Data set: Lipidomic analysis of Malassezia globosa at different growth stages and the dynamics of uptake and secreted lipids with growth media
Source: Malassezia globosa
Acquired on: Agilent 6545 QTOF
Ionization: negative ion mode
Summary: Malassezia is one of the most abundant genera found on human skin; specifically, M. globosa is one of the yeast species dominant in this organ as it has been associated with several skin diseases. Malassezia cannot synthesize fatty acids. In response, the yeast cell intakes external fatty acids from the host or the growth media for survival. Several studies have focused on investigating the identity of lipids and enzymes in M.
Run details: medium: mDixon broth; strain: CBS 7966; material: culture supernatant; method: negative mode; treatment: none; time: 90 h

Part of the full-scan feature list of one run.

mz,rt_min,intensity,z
429.268,24.21,6.0e3,-
456.303,24.22,3.3e3,-
472.317,24.27,2.8e3,-
657.395,24.28,1.9e4,-
417.323,24.29,5.6e3,-
458.315,24.29,4.1e3,-
445.318,24.29,4.2e3,1
459.315,24.30,7.1e3,-
501.362,24.30,3.9e3,-
658.398,24.30,8.7e3,-
413.309,24.30,3.3e3,-
415.318,24.30,3.0e3,-
473.313,24.32,6.4e3,-
488.313,24.33,9.8e3,-
460.317,24.33,3.4e3,-
415.308,24.34,3.0e3,-
659.401,24.34,2.6e3,-
1971.468,24.37,9.2e3,-
461.312,24.37,3.4e3,-
1972.470,24.37,1.8e4,1
474.316,24.37,3.2e3,-
144.052,24.41,3.4e3,-
217.053,24.41,2.9e3,-
318.104,24.41,3.4e3,-
319.100,24.41,2.6e3,-
290.055,24.42,9.5e3,-
305.048,24.42,4.0e3,-
1175.779,24.42,2.9e3,1
218.053,24.42,9.1e3,-
304.051,24.42,4.3e3,-
529.465,24.42,3.5e3,-
277.054,24.43,3.1e3,-
289.059,24.43,2.8e3,-
115.002,24.43,2.6e3,-
204.000,24.44,3.9e3,-
761.600,24.45,1.0e4,1
458.314,24.47,3.3e3,-
415.309,24.49,2.8e3,-
486.314,24.50,1.1e4,-
297.048,24.50,8.6e3,-
460.317,24.51,2.9e3,-
415.323,24.51,2.7e3,-
461.312,24.51,2.6e3,-
487.311,24.52,2.1e4,1
501.362,24.53,2.7e3,-
313.079,24.54,7.7e3,-
565.380,24.54,6.6e3,-
314.080,24.55,3.1e3,-
729.618,24.56,4.6e3,-
219.049,24.56,1.5e4,-
451.293,24.56,9.3e3,-
265.052,24.56,2.6e3,-
131.014,24.57,5.2e3,-
304.051,24.57,4.0e3,-
319.100,24.57,3.6e3,1
318.103,24.57,2.8e3,-
130.000,24.58,7.4e3,-
204.997,24.58,7.3e3,-
191.000,24.58,5.4e3,-
289.059,24.58,3.5e3,-
223.029,24.61,1.5e4,1
165.041,24.61,1.0e4,1
371.067,24.61,6.4e3,1
453.290,24.61,4.4e3,-
240.061,24.61,2.6e3,-
298.048,24.62,2.8e3,-
486.314,24.64,6.5e3,-
763.602,24.65,3.5e3,-
488.313,24.65,4.2e3,-
239.060,24.66,1.3e4,-
149.009,24.66,2.6e3,-
745.612,24.66,6.9e3,-
291.051,24.68,1.4e4,-
290.055,24.68,1.0e4,-
145.049,24.68,6.0e3,-
130.017,24.69,4.8e3,-
319.100,24.69,3.4e3,-
289.059,24.70,3.5e3,-
318.103,24.71,2.7e3,-
293.179,24.72,4.5e3,1
452.296,24.73,3.6e3,-
459.315,24.73,3.6e3,-
104.997,24.73,2.6e3,-
486.313,24.74,4.4e3,-
487.310,24.75,9.7e3,1
746.615,24.76,4.1e3,-
103.002,24.77,3.0e3,-
130.996,24.87,1.3e4,-
277.055,25.04,4.3e3,1
204.056,25.08,4.2e3,-
105.017,25.12,4.4e3,-
1033.988,25.18,1.2e5,-
205.053,25.25,1.1e4,-
103.057,25.34,2.6e3,-
1035.992,25.75,4.7e3,-
1033.988,26.29,1.2e5,-
283.265,26.38,2.6e3,-
248.961,26.39,3.0e3,-
453.290,26.41,3.0e3,-
112.986,26.54,1.3e4,-
1034.990,26.60,2.6e4,-
134.865,26.74,2.9e3,-
339.201,26.82,2.9e3,1
445.318,26.82,3.4e3,-
459.315,26.83,4.3e3,-
293.179,26.84,3.2e3,-
132.867,26.86,3.1e3,-
132.923,26.91,5.4e3,-
311.170,26.92,2.7e3,-
755.626,26.92,2.6e3,-
485.317,26.93,5.1e3,-
486.313,26.95,3.3e4,-
487.311,26.96,7.2e4,-
325.185,26.96,4.1e3,-
489.315,26.99,6.1e3,-
116.928,27.01,2.7e3,-
488.313,27.02,2.1e4,-
115.921,27.03,7.1e3,-
417.323,27.03,3.4e3,-
429.304,27.05,2.7e3,-
487.352,27.07,3.3e3,-
514.326,27.09,5.2e3,-
461.311,27.11,1.0e4,-
460.314,27.13,5.7e3,-
515.323,27.13,7.2e3,1
462.314,27.15,2.9e3,-
531.318,27.15,3.0e3,-
104.001,27.16,3.0e3,-
103.002,27.17,2.7e3,-
104.997,27.27,5.3e3,-
158.012,27.28,7.6e3,-
131.014,27.28,6.3e3,-
149.004,27.29,3.2e3,-
202.019,27.30,3.0e3,-
205.014,27.31,4.1e3,-
130.017,27.33,4.8e3,-
157.015,27.33,2.9e3,-
204.017,27.35,3.4e3,-
159.009,27.37,9.4e3,-
203.016,27.38,3.3e3,-
175.004,27.38,3.0e3,-
133.009,27.50,6.2e3,-
132.013,27.60,4.1e3,-
125.900,27.72,3.9e3,-
967.004,27.96,1.9e4,-
968.006,28.20,4.4e3,-
134.009,28.45,3.0e3,-
966.001,28.68,1.0e5,-
135.005,28.69,4.0e3,-
1033.988,29.75,8.6e4,-
